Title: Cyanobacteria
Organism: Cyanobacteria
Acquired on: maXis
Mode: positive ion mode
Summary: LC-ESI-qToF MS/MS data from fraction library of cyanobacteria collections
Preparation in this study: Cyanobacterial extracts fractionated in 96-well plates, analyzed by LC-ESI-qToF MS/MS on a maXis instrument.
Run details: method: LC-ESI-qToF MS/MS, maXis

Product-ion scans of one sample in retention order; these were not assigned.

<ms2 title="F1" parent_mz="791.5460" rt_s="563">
<mass_to_charge>193.8179 228.9992 306.8885 420.8795 430.9114 526.3746 709.7979 727.4562 758.7659 791.5505</mass_to_charge>
<height>11.2 7.7 9.2 7.2 10.3 6.9 7.2 9.5 8.2 100.0</height>
</ms2>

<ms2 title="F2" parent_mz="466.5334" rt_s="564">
<mass_to_charge>129.9929 158.9689 283.1854 331.8486 437.7616 437.8407 463.2816 463.7861 464.2766 466.5336</mass_to_charge>
<height>3.2 2.8 2.6 2.6 2.7 2.8 3.4 4.8 2.6 100.0</height>
</ms2>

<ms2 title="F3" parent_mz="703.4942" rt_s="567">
<mass_to_charge>158.9625 226.9483 284.2952 362.9323 430.9264 498.8973 510.4763 566.8798 701.5554 703.4940</mass_to_charge>
<height>14.2 12.7 7.2 6.0 4.5 7.0 8.0 6.4 4.4 100.0</height>
</ms2>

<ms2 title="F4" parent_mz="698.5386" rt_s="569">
<mass_to_charge>158.9614 197.9657 226.9553 265.9627 310.2063 311.2953 312.2996 430.9224 695.4827 698.5445</mass_to_charge>
<height>19.4 19.4 28.2 22.3 24.9 100.0 60.8 33.0 32.2 39.6</height>
</ms2>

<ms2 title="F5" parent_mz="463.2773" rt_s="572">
<mass_to_charge>227.1985 231.0486 242.9325 316.0344 350.8722 392.1995 427.7256 461.1523 461.3184 463.2760</mass_to_charge>
<height>24.0 24.0 23.5 24.0 25.7 34.1 26.8 24.0 24.6 100.0</height>
</ms2>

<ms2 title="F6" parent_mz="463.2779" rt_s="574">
<mass_to_charge>175.1496 215.9567 226.9542 360.1639 373.2166 376.8010 393.2104 404.3576 461.2248 463.2771</mass_to_charge>
<height>16.7 19.5 21.9 21.1 17.1 17.5 27.2 18.7 17.1 100.0</height>
</ms2>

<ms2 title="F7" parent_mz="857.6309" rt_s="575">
<mass_to_charge>255.2362 257.2426 319.2201 378.9095 430.9179 444.7813 632.7502 680.6281 800.3392 857.6319</mass_to_charge>
<height>4.6 4.5 4.5 4.4 6.9 4.3 4.8 4.5 5.0 100.0</height>
</ms2>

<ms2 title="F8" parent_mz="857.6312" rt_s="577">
<mass_to_charge>226.9513 283.2526 312.2744 496.3633 583.2537 651.8699 715.2810 853.6765 854.6798 857.6284</mass_to_charge>
<height>5.4 4.1 3.7 3.8 4.2 3.7 3.9 3.7 5.5 100.0</height>
</ms2>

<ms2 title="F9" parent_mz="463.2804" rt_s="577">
<mass_to_charge>135.0112 215.0948 226.9439 226.9649 235.1663 258.1244 259.0493 385.2302 461.1565 461.7209</mass_to_charge>
<height>85.4 89.1 72.7 87.3 80.0 100.0 74.6 76.3 81.8 90.9</height>
</ms2>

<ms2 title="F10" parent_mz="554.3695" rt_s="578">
<mass_to_charge>232.1330 304.9286 380.2857 467.1634 543.3732 551.3505 551.8508 552.3513 552.4023 554.3736</mass_to_charge>
<height>10.6 9.2 10.2 8.6 8.5 26.6 9.5 12.0 14.4 100.0</height>
</ms2>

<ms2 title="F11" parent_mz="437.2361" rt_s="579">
<mass_to_charge>231.0789 296.1786 304.8919 320.8560 321.8765 367.7040 434.2879 434.4240 435.4752 437.2355</mass_to_charge>
<height>3.8 3.7 4.2 4.7 6.4 4.1 4.5 3.6 3.9 100.0</height>
</ms2>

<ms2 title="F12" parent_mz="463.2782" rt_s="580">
<mass_to_charge>147.0386 158.9588 226.9527 228.0575 259.1165 298.1755 326.8389 329.8647 356.2162 424.4434</mass_to_charge>
<height>100.0 73.2 91.1 76.8 83.9 87.5 76.8 82.2 85.7 82.2</height>
</ms2>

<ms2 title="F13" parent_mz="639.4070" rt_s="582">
<mass_to_charge>158.9622 226.9525 288.9204 329.2423 569.3074 637.2945 637.3280 637.4124 637.4731 639.4072</mass_to_charge>
<height>7.3 7.9 5.6 7.1 7.1 7.8 8.4 6.4 6.2 100.0</height>
</ms2>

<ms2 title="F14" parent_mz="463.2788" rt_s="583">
<mass_to_charge>158.9940 191.0269 293.1791 329.2404 393.0517 393.2085 422.2486 423.2625 452.7836 460.8018</mass_to_charge>
<height>51.1 64.1 50.0 76.1 64.1 68.5 58.7 100.0 57.6 53.3</height>
</ms2>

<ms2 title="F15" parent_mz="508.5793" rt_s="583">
<mass_to_charge>226.9555 238.1111 279.9323 304.8970 337.1443 373.2168 373.7124 437.2335 475.2982 508.5809</mass_to_charge>
<height>5.8 6.1 6.1 6.2 7.6 8.5 6.1 6.8 6.3 100.0</height>
</ms2>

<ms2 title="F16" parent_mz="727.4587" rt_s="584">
<mass_to_charge>156.9849 244.9280 311.2582 356.2909 465.2034 536.4998 636.3186 637.2427 725.5237 727.4585</mass_to_charge>
<height>8.5 10.5 10.3 12.1 13.3 9.3 8.9 8.7 10.5 100.0</height>
</ms2>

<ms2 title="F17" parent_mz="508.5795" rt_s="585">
<mass_to_charge>163.0929 166.0854 167.0975 232.1238 284.3354 287.2421 288.9244 362.2173 492.5418 508.5810</mass_to_charge>
<height>8.0 7.5 8.5 7.3 7.7 8.0 8.5 8.9 8.4 100.0</height>
</ms2>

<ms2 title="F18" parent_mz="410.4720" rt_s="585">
<mass_to_charge>208.9519 223.0975 236.0916 273.9443 279.1039 302.3102 352.2806 372.1864 408.4456 410.4711</mass_to_charge>
<height>4.8 4.2 4.1 4.4 4.0 4.2 5.4 4.0 4.3 100.0</height>
</ms2>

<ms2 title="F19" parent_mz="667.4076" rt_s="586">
<mass_to_charge>226.9520 362.9232 430.9088 463.9124 522.3099 566.2750 588.5666 600.4294 664.9391 667.4031</mass_to_charge>
<height>54.9 38.7 34.3 37.2 52.4 33.3 32.8 33.8 32.8 100.0</height>
</ms2>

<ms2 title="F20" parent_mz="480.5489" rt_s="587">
<mass_to_charge>228.0875 237.2737 257.3063 433.3462 446.7896 449.7520 460.1993 461.3442 478.5042 480.5512</mass_to_charge>
<height>5.2 5.6 5.5 4.7 4.8 7.2 4.7 5.4 5.0 100.0</height>
</ms2>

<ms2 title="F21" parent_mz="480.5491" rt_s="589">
<mass_to_charge>173.0777 255.2066 256.2979 265.9625 291.2363 357.1445 439.2701 448.3432 477.3203 480.5482</mass_to_charge>
<height>4.7 5.5 5.1 5.2 4.9 4.9 5.7 6.0 4.9 100.0</height>
</ms2>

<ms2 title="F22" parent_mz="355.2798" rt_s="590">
<mass_to_charge>125.0230 227.2256 233.1013 245.1151 272.8847 295.2929 312.9180 331.3047 353.2716 355.2791</mass_to_charge>
<height>8.2 9.1 8.0 8.2 7.6 8.9 7.4 11.2 8.2 100.0</height>
</ms2>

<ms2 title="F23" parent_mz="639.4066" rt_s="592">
<mass_to_charge>158.9638 226.9500 303.1068 303.9009 362.8581 473.3440 514.7772 637.2437 637.7662 639.4059</mass_to_charge>
<height>7.8 13.8 7.8 8.8 7.8 8.5 8.0 7.6 9.0 100.0</height>
</ms2>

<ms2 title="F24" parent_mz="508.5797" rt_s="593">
<mass_to_charge>129.9804 133.0854 256.3111 275.1084 347.1725 362.9337 379.2229 441.3372 459.2316 508.5808</mass_to_charge>
<height>3.7 4.0 3.8 3.9 3.4 4.4 4.1 6.2 3.7 100.0</height>
</ms2>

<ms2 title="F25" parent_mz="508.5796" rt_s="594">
<mass_to_charge>158.9609 284.2910 303.8966 437.2344 448.1906 492.5353 497.7552 506.5174 506.5590 508.5789</mass_to_charge>
<height>4.8 4.0 5.5 5.1 3.7 6.3 3.9 4.0 4.2 100.0</height>
</ms2>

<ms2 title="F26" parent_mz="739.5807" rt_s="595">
<mass_to_charge>155.1027 226.9493 291.1542 294.9496 362.9157 470.9858 472.9124 480.5362 621.2266 739.5750</mass_to_charge>
<height>6.8 9.9 6.5 7.6 7.9 7.2 6.5 6.3 6.3 100.0</height>
</ms2>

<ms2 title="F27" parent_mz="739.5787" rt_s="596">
<mass_to_charge>226.9494 311.9364 394.0186 409.0974 540.2128 555.9471 605.8911 621.2673 699.0900 739.5764</mass_to_charge>
<height>17.7 7.5 8.4 7.4 7.5 7.2 7.9 7.4 7.9 100.0</height>
</ms2>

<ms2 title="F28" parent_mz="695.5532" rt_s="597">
<mass_to_charge>161.1115 217.1010 226.9485 265.9608 311.2921 501.4399 627.2501 693.1571 693.4679 695.5506</mass_to_charge>
<height>3.4 7.1 8.4 4.1 5.0 4.3 4.1 4.7 6.5 100.0</height>
</ms2>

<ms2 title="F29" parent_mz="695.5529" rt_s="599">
<mass_to_charge>217.1032 218.1115 226.9518 311.2865 549.5369 566.4897 691.7947 692.3847 693.4644 695.5519</mass_to_charge>
<height>3.6 2.8 4.8 3.7 2.8 2.8 3.6 4.1 3.1 100.0</height>
</ms2>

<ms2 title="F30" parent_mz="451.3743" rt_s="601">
<mass_to_charge>106.9607 153.0675 178.1177 209.0115 239.2307 341.2429 413.2657 436.7588 449.2826 451.3757</mass_to_charge>
<height>7.4 7.2 7.4 6.6 6.3 7.7 20.5 6.6 7.4 100.0</height>
</ms2>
